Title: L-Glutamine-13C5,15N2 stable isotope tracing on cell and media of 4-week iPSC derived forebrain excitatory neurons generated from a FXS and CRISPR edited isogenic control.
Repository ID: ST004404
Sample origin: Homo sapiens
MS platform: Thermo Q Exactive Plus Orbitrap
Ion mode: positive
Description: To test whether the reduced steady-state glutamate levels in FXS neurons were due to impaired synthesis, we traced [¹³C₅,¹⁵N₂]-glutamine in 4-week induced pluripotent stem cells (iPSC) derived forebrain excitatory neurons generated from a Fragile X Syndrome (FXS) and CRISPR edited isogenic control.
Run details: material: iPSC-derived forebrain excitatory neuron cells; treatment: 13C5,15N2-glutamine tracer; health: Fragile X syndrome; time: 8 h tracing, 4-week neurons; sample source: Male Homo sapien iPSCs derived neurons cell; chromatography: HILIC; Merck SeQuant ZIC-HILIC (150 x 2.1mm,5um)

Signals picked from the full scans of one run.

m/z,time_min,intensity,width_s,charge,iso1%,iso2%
206.055,8.67,4.5e5,13,-,-,-
122.081,8.67,2.8e5,95,-,-,-
422.127,8.67,2.1e5,12,-,-,-
210.072,8.67,1.4e5,22,-,-,-
294.155,8.67,1.2e5,25,-,-,-
220.082,8.70,9.5e5,16,-,-,-
238.092,8.70,2.0e5,16,-,-,-
262.051,8.70,1.4e5,13,-,-,-
247.140,8.70,1.2e5,12,-,-,-
170.081,8.70,7.6e4,32,-,-,-
95.086,8.70,7.0e4,52,-,-,-
168.069,8.70,6.8e4,7,-,-,-
115.051,8.70,6.6e4,49,-,-,-
225.016,8.70,5.8e4,9,-,-,-
400.145,8.70,5.5e4,12,-,-,-
164.070,8.70,3.7e4,9,-,-,-
100.113,8.72,9.3e5,9,-,-,-
87.092,8.72,7.9e5,46,-,-,-
198.085,8.72,2.4e5,13,-,-,-
159.076,8.72,2.3e5,13,-,-,-
176.103,8.72,1.6e5,12,-,-,-
91.030,8.72,1.3e5,75,-,-,-
148.133,8.72,9.4e4,10,-,-,-
137.082,8.72,8.0e4,48,-,-,-
146.165,8.74,1.3e5,93,-,-,-
182.022,8.74,1.2e5,7,-,-,-
123.092,8.74,1.0e5,41,-,-,-
189.994,8.74,8.9e4,17,-,-,-
209.038,8.74,7.9e4,13,-,-,-
284.033,8.74,6.2e4,12,-,-,-
130.098,8.74,6.0e4,45,-,-,-
173.092,8.74,4.5e4,32,-,-,-
471.219,8.77,3.0e5,13,-,-,-
493.201,8.77,1.6e5,13,-,-,-
259.140,8.77,7.3e4,13,-,-,-
284.331,8.77,4.3e4,25,-,-,-
167.090,8.77,4.2e4,12,-,-,-
156.072,8.79,1.1e5,15,-,-,-
202.071,8.79,1.1e5,16,-,-,-
282.056,8.79,7.9e4,13,-,-,-
221.085,8.79,6.5e4,14,-,-,-
233.150,8.79,5.7e4,46,-,-,-
228.037,8.79,4.2e4,9,-,-,-
478.193,8.82,6.6e4,12,-,-,-
206.067,8.82,5.6e4,23,-,-,-
216.049,8.82,4.6e4,25,-,-,-
165.051,8.84,8.0e4,32,-,-,-
101.060,8.84,6.2e4,74,-,-,-
183.113,8.84,6.0e4,55,-,-,-
88.087,8.84,4.1e4,13,-,-,-
375.143,8.87,9.3e4,10,-,-,-
135.092,8.87,5.5e4,62,-,-,-
78.956,8.87,5.2e4,25,-,-,-
185.184,8.87,4.6e4,29,-,-,-
398.232,8.87,4.3e4,15,-,-,-
400.244,8.89,5.0e4,44,-,-,-
226.180,8.89,3.5e4,9,-,-,-
129.074,8.91,4.5e4,10,-,-,-
216.015,8.91,4.2e4,10,-,-,-
154.134,8.91,3.5e4,15,-,-,-
160.116,8.94,6.1e4,59,-,-,-
130.123,8.94,5.7e4,42,-,-,-
75.064,8.94,5.3e4,26,-,-,-
182.118,8.94,4.7e4,20,-,-,-
219.073,8.94,3.9e4,16,-,-,-
139.018,8.96,6.7e5,48,-,-,-
305.112,8.96,1.3e5,10,-,-,-
387.087,8.96,7.7e4,25,-,-,-
267.045,8.96,6.0e4,23,-,-,-
84.056,8.96,5.8e4,15,-,-,-
365.207,8.96,4.2e4,13,-,-,-
136.112,8.96,4.0e4,15,-,-,-
283.130,8.99,3.3e5,12,-,-,-
475.099,8.99,7.3e4,9,-,-,-
165.071,8.99,7.2e4,52,-,-,-
213.160,8.99,6.7e4,68,-,-,-
311.126,8.99,6.1e4,9,-,-,-
150.058,8.99,4.3e4,10,-,-,-
284.961,8.99,4.1e4,25,-,-,-
277.151,9.01,6.8e5,15,1,13,-
107.061,9.01,2.3e5,95,-,-,-
289.144,9.01,2.2e5,10,-,-,-
226.937,9.01,4.6e4,16,-,-,-
172.072,9.04,2.6e5,13,-,-,-
298.053,9.04,1.7e5,17,-,-,-
320.034,9.04,6.3e4,15,-,-,-
128.090,9.04,5.0e4,13,-,-,-
102.067,9.04,4.9e4,22,-,-,-
127.059,9.04,4.3e4,28,-,-,-
186.124,9.06,8.6e4,75,-,-,-
122.097,9.06,7.9e4,136,-,-,-
218.039,9.06,5.9e4,25,-,-,-
280.169,9.08,8.8e4,68,-,-,-
234.185,9.08,5.2e4,36,-,-,-
81.070,9.08,5.1e4,15,-,-,-
383.217,9.08,4.6e4,29,-,-,-
297.971,9.08,4.2e4,7,-,-,-
139.018,9.11,7.0e5,7,-,-,-
360.150,9.11,9.2e4,65,-,-,-
142.098,9.11,6.5e4,28,-,-,-
286.958,9.11,4.6e4,13,-,-,-
113.060,9.11,4.1e4,15,-,-,-
192.033,9.13,6.5e5,25,1,9,-
257.978,9.13,1.5e5,17,-,-,-
289.977,9.13,8.8e4,20,-,-,-
277.010,9.13,6.4e4,19,-,-,-
418.111,9.13,6.0e4,7,-,-,-
275.976,9.13,5.3e4,15,-,-,-
185.165,9.13,5.1e4,25,-,-,-
215.158,9.13,4.5e4,20,-,-,-
235.996,9.16,3.3e5,19,-,-,-
388.181,9.16,1.2e5,45,-,-,-
296.055,9.16,7.7e4,16,-,-,-
239.128,9.16,5.1e4,6,-,-,-
200.165,9.16,4.7e4,15,-,-,-
311.959,9.16,4.7e4,10,-,-,-
121.065,9.16,4.1e4,22,-,-,-
146.027,9.18,3.1e5,23,-,-,-
153.077,9.18,5.9e4,16,-,-,-
382.083,9.18,4.1e4,7,-,-,-
100.022,9.20,6.3e4,25,-,-,-
331.003,9.20,5.9e4,16,-,-,-
132.056,9.20,5.3e4,44,-,-,-
187.144,9.20,4.4e4,29,-,-,-
125.108,9.23,5.2e5,85,-,-,-
168.113,9.23,5.7e4,44,-,-,-
288.979,9.23,5.3e4,15,-,-,-
179.093,9.23,5.0e4,17,-,-,-
163.087,9.23,4.7e4,41,-,-,-
100.113,9.25,9.9e5,30,-,-,-
285.021,9.25,1.5e5,13,-,-,-
278.987,9.25,1.1e5,12,-,-,-
300.969,9.25,9.9e4,13,-,-,-
324.975,9.25,8.3e4,10,-,-,-
577.196,9.25,6.6e4,17,-,-,-
313.176,9.25,5.7e4,20,-,-,-
205.086,9.25,4.6e4,15,-,-,-
142.142,9.25,4.1e4,26,-,-,-
284.995,9.28,6.5e5,13,-,-,-
249.045,9.28,2.7e5,13,-,-,-
306.977,9.28,2.5e5,13,-,-,-
304.027,9.28,1.9e5,15,-,-,-
271.027,9.28,7.0e4,9,-,-,-
320.004,9.28,6.8e4,9,-,-,-
151.984,9.28,5.5e4,7,-,-,-
367.164,9.28,5.1e4,22,-,-,-
215.114,9.30,3.4e5,13,-,-,-
326.009,9.30,1.4e5,13,-,-,-
445.165,9.30,7.9e4,28,-,-,-
133.080,9.30,6.2e4,46,-,-,-
475.099,9.30,5.8e4,12,-,-,-
281.164,9.30,5.3e4,43,-,-,-
322.951,9.30,4.8e4,7,-,-,-
173.165,9.30,3.8e4,23,-,-,-
105.103,9.33,6.0e4,49,-,-,-
269.211,9.33,5.1e4,28,-,-,-
212.085,9.33,5.0e4,33,-,-,-
186.149,9.33,4.3e4,41,-,-,-
111.069,9.33,4.2e4,16,-,-,-
156.072,9.35,8.0e4,17,-,-,-
108.045,9.35,5.1e4,32,-,-,-
126.103,9.35,4.3e4,16,-,-,-
99.067,9.35,4.2e4,16,-,-,-
347.121,9.37,6.9e5,12,1,13,-
273.144,9.37,1.3e5,13,-,-,-
142.027,9.37,7.2e4,16,-,-,-
520.253,9.37,6.2e4,10,-,-,-
206.067,9.37,5.4e4,17,-,-,-
128.090,9.37,5.3e4,10,-,-,-
185.184,9.37,4.8e4,12,-,-,-
91.095,9.37,3.6e4,9,-,-,-
353.129,9.40,2.7e5,13,-,-,-
211.105,9.40,2.4e5,13,-,-,-
542.236,9.40,1.4e5,12,-,-,-
375.111,9.40,9.7e4,13,-,-,-
262.049,9.40,8.4e4,12,-,-,-
324.217,9.40,6.2e4,65,-,-,-
225.123,9.40,4.5e4,6,-,-,-
353.192,9.42,1.4e5,33,-,-,-
165.051,9.42,5.6e4,12,-,-,-
233.087,9.42,5.6e4,10,-,-,-
252.119,9.42,5.3e4,9,-,-,-
159.100,9.42,5.0e4,15,-,-,-
172.112,9.42,4.2e4,29,-,-,-
74.099,9.45,8.0e4,9,-,-,-
326.280,9.45,7.5e4,52,-,-,-
188.128,9.45,5.4e4,17,-,-,-
209.059,9.47,9.8e4,17,-,-,-
460.105,9.47,8.4e4,10,-,-,-
87.045,9.47,5.5e4,58,-,-,-
129.055,9.47,5.4e4,10,-,-,-
94.046,9.49,7.3e4,43,-,-,-
198.128,9.49,6.7e4,110,-,-,-
178.086,9.49,6.2e4,59,-,-,-
218.125,9.49,6.1e4,9,-,-,-
188.092,9.49,4.1e4,16,-,-,-
405.199,9.52,4.9e4,17,-,-,-
245.101,9.52,4.6e4,17,-,-,-
708.510,9.54,8.8e4,61,-,-,-
301.071,9.54,5.7e4,6,-,-,-
102.067,9.54,4.7e4,23,-,-,-
129.074,9.54,4.4e4,10,-,-,-
105.104,9.57,3.6e5,6,-,-,-
244.067,9.57,1.8e5,12,-,-,-
203.053,9.57,1.1e5,12,-,-,-
284.059,9.57,9.5e4,6,-,-,-
126.111,9.57,5.4e4,16,-,-,-
253.023,9.57,5.1e4,20,-,-,-
131.082,9.59,1.6e5,33,-,-,-
243.032,9.59,1.6e5,13,-,-,-
285.093,9.59,1.4e5,12,-,-,-
265.014,9.59,8.6e4,9,-,-,-
429.279,9.59,5.9e4,19,-,-,-
282.118,9.59,4.7e4,10,-,-,-
160.901,9.59,4.2e4,9,-,-,-
96.081,9.62,8.1e5,71,-,-,-
104.118,9.62,3.1e5,10,-,-,-
349.037,9.62,2.0e5,19,-,-,-
393.000,9.62,1.0e5,19,-,-,-
268.177,9.62,7.8e4,59,-,-,-
371.019,9.62,7.6e4,16,-,-,-
164.082,9.62,7.0e4,23,-,-,-
236.164,9.62,6.8e4,84,-,-,-
309.227,9.62,5.3e4,19,-,-,-
267.064,9.62,5.3e4,7,-,-,-
127.058,9.62,4.9e4,20,-,-,-
185.129,9.62,4.6e4,43,-,-,-
403.084,9.64,3.7e5,13,-,-,-
425.066,9.64,2.0e5,14,-,-,-
153.102,9.64,1.6e5,85,-,-,-
385.073,9.64,1.1e5,14,-,-,-
112.040,9.64,7.9e4,23,-,-,-
237.164,9.64,7.0e4,23,-,-,-
78.956,9.64,6.5e4,20,-,-,-
398.232,9.64,6.2e4,20,-,-,-
194.033,9.64,5.8e4,7,-,-,-
214.144,9.64,5.6e4,61,-,-,-
290.269,9.64,5.4e4,29,-,-,-
240.181,9.64,5.1e4,20,-,-,-
168.123,9.64,5.1e4,13,-,-,-
105.104,9.66,8.4e5,14,-,-,-
182.085,9.66,1.3e5,9,-,-,-
447.048,9.66,7.4e4,22,-,-,-
88.096,9.66,7.2e4,125,-,-,-
81.070,9.66,6.0e4,35,-,-,-
171.153,9.66,5.9e4,12,-,-,-
153.091,9.66,5.5e4,17,-,-,-
144.928,9.69,3.4e5,33,-,-,-
122.007,9.69,2.1e5,67,-,-,-
239.069,9.69,1.4e5,17,-,-,-
414.983,9.69,8.4e4,16,-,-,-
263.067,9.69,8.2e4,16,-,-,-
192.102,9.69,7.8e4,46,-,-,-
241.085,9.69,7.7e4,7,-,-,-
159.100,9.69,7.0e4,19,-,-,-
154.123,9.69,6.6e4,71,-,-,-
200.165,9.69,4.9e4,19,-,-,-
133.080,9.69,4.8e4,22,-,-,-
163.033,9.71,9.4e4,62,-,-,-
202.922,9.71,8.8e4,38,-,-,-
182.024,9.71,7.1e4,14,-,-,-
123.067,9.71,6.2e4,43,-,-,-
187.144,9.71,5.7e4,9,-,-,-
117.139,9.71,5.6e4,19,-,-,-
212.033,9.71,4.8e4,19,-,-,-
70.066,9.74,3.9e5,16,-,-,-
186.944,9.74,2.3e5,29,-,-,-
104.120,9.74,2.2e5,10,-,-,-
140.053,9.74,1.3e5,20,-,-,-
143.118,9.74,1.2e5,14,-,-,-
168.946,9.74,1.0e5,30,-,-,-
128.144,9.74,8.5e4,52,-,-,-
152.107,9.74,6.8e4,68,-,-,-
197.009,9.74,5.9e4,107,-,-,-
104.142,9.76,1.7e5,17,-,-,-
226.937,9.76,1.1e5,20,-,-,-
104.093,9.76,1.1e5,19,-,-,-
234.918,9.76,1.1e5,32,-,-,-
181.031,9.76,9.3e4,78,-,-,-
115.051,9.76,7.2e4,103,-,-,-
168.113,9.76,5.4e4,7,-,-,-
129.074,9.76,4.9e4,9,-,-,-
87.092,9.78,9.9e5,64,-,-,-
96.081,9.78,9.1e5,7,-,-,-
83.061,9.78,8.4e5,198,-,-,-
104.113,9.78,3.7e5,16,-,-,-
261.088,9.78,3.3e5,10,-,-,-
104.096,9.78,2.8e5,13,-,-,-
181.097,9.78,9.3e4,117,-,-,-
126.103,9.78,6.7e4,10,-,-,-
75.094,9.78,5.6e4,56,-,-,-
144.982,9.81,7.8e5,61,-,-,-
104.112,9.81,6.8e5,17,-,-,-
81.045,9.81,5.5e5,16,-,-,-
141.139,9.81,5.0e5,240,-,-,-
104.119,9.81,2.0e5,9,-,-,-
172.170,9.81,6.7e4,80,-,-,-
222.122,9.81,5.3e4,13,-,-,-
98.097,9.83,4.7e5,114,-,-,-
123.068,9.83,1.7e5,6,-,-,-
167.093,9.83,8.3e4,75,-,-,-
106.053,9.83,7.8e4,70,-,-,-
286.310,9.83,7.6e4,62,-,-,-
120.056,9.83,7.4e4,71,-,-,-
136.950,9.83,6.9e4,61,-,-,-
184.133,9.83,6.0e4,93,-,-,-
180.138,9.83,5.3e4,10,-,-,-
161.092,9.86,8.1e4,146,-,-,-
436.342,9.86,7.6e4,72,-,-,-
93.045,9.86,7.0e4,56,-,-,-
164.107,9.86,7.0e4,10,-,-,-
192.138,9.86,4.4e4,12,-,-,-
145.051,9.88,3.6e5,10,-,-,-
265.124,9.88,2.2e5,30,-,-,-
283.122,9.88,2.0e5,38,-,-,-
257.161,9.88,1.1e5,13,-,-,-
113.030,9.88,9.7e4,25,-,-,-
515.183,9.88,7.7e4,14,-,-,-
132.077,9.88,7.5e4,129,-,-,-
600.283,9.88,7.4e4,38,-,-,-
522.203,9.88,7.1e4,10,-,-,-
237.164,9.88,6.4e4,61,-,-,-
145.047,9.88,6.2e4,14,-,-,-
359.153,9.90,1.0e6,14,1,16,-
94.066,9.90,6.4e5,14,-,-,-
81.045,9.90,5.2e5,32,-,-,-
217.130,9.90,4.0e5,17,-,-,-
359.141,9.90,1.5e5,10,-,-,-
381.123,9.90,1.1e5,12,-,-,-
375.127,9.90,9.4e4,17,-,-,-
527.158,9.90,7.9e4,36,-,-,-
126.037,9.90,7.5e4,12,-,-,-
440.149,9.90,7.5e4,9,-,-,-
150.058,9.90,6.1e4,16,-,-,-
139.098,9.93,4.4e5,26,-,-,-
173.140,9.93,3.2e5,13,-,-,-
381.135,9.93,3.0e5,14,-,-,-
293.182,9.93,2.8e5,10,-,-,-
363.168,9.93,1.9e5,10,-,-,-
476.199,9.93,7.7e4,20,-,-,-
494.204,9.93,7.2e4,20,-,-,-
548.260,9.95,6.7e5,16,1,19,-
163.098,9.95,3.6e5,25,-,-,-
441.145,9.95,2.4e5,13,-,-,-
319.161,9.95,2.1e5,16,-,-,-
84.292,9.95,1.5e5,13,-,-,-
74.475,9.95,8.1e4,10,-,-,-
142.142,9.95,6.5e4,27,-,-,-
185.165,9.95,6.4e4,61,-,-,-
256.118,9.95,5.7e4,10,-,-,-
112.089,9.95,5.3e4,6,-,-,-
129.139,9.95,5.2e4,7,-,-,-
266.109,9.98,4.3e5,26,-,-,-
295.150,9.98,2.9e5,33,-,-,-
189.123,9.98,1.7e5,16,-,-,-
375.111,9.98,1.4e5,13,-,-,-
558.280,9.98,1.4e5,13,-,-,-
409.186,9.98,8.6e4,12,-,-,-
75.064,9.98,7.1e4,13,-,-,-
158.093,9.98,5.1e4,19,-,-,-
122.067,10.00,1.1e5,22,-,-,-
331.136,10.00,9.7e4,22,-,-,-
292.139,10.00,9.6e4,12,-,-,-
639.305,10.00,9.1e4,10,-,-,-
154.098,10.00,7.9e4,59,-,-,-
265.084,10.00,7.6e4,9,-,-,-
129.074,10.00,7.5e4,26,-,-,-
343.089,10.00,7.0e4,26,-,-,-
228.171,10.00,7.0e4,162,-,-,-
75.094,10.00,6.1e4,10,-,-,-
133.076,10.00,6.0e4,158,-,-,-
400.244,10.00,5.6e4,54,-,-,-
173.165,10.00,5.6e4,26,-,-,-
520.254,10.02,5.0e5,12,1,22,-
493.201,10.02,3.8e5,22,-,-,-
273.144,10.02,3.3e5,13,-,-,-
146.044,10.02,2.5e5,27,-,-,-
353.117,10.02,1.6e5,16,-,-,-
369.104,10.02,8.9e4,13,-,-,-
661.287,10.02,7.9e4,6,-,-,-
381.079,10.02,7.9e4,33,-,-,-
186.961,10.02,7.5e4,120,-,-,-
353.155,10.02,7.1e4,17,-,-,-
183.113,10.02,6.9e4,138,-,-,-
89.068,10.02,6.3e4,46,-,-,-
212.128,10.02,6.1e4,26,-,-,-
106.053,10.02,6.1e4,17,-,-,-
168.077,10.02,6.0e4,134,-,-,-
259.190,10.02,5.5e4,32,-,-,-
140.082,10.05,5.8e5,46,-,-,-
70.066,10.05,5.0e5,145,-,-,-
347.121,10.05,3.4e5,12,-,-,-
83.050,10.05,7.4e4,42,-,-,-
134.071,10.05,7.4e4,70,-,-,-
398.265,10.05,5.6e4,12,-,-,-
542.236,10.05,5.1e4,10,-,-,-
130.098,10.07,5.9e5,25,-,-,-
353.129,10.07,5.5e5,17,1,17,-
98.097,10.07,5.5e5,33,-,-,-
153.114,10.07,7.6e4,14,-,-,-
